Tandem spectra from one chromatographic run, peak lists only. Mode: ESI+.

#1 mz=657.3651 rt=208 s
(657.368,100)
(622.030,3)

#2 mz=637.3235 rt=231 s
(637.325,46)
(634.338,5)
(633.838,6)
(602.019,4)
(512.241,14)
(470.261,6)
(469.255,16)
(345.172,19)
(344.172,100)
(343.163,36)

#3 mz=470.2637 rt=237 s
(470.265,48)
(346.183,21)
(345.180,100)
(344.172,6)
(285.158,5)
(272.153,4)
(180.099,5)
(166.084,7)
(156.077,3)
(126.090,6)

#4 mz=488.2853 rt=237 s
(488.290,16)
(474.353,13)
(279.171,5)
(197.112,14)
(196.107,100)
(185.164,7)
(184.107,11)
(180.101,5)
(178.095,30)

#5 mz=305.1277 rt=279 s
(269.107,25)
(80.049,100)

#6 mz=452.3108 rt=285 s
(452.310,100)
(408.316,7)
(407.305,27)
(406.308,95)
(391.297,9)
(388.295,5)
(123.118,6)
(110.071,8)

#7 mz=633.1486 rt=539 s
(633.151,100)
(357.071,8)
(301.059,4)
(225.049,3)
(223.066,3)
(184.888,5)

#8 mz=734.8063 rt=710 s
(362.927,16)
(294.937,14)
(227.951,5)
(226.950,100)
(158.962,31)
(90.975,12)

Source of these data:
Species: Homo sapiens
Instrument: impact
Clinical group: Crohn's disease
Material: feces
Treatment: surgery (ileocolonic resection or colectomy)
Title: SEED Grants - IBD Fecal
Tags: GNPS, IBD, Fecal, Metabolomics
Accession: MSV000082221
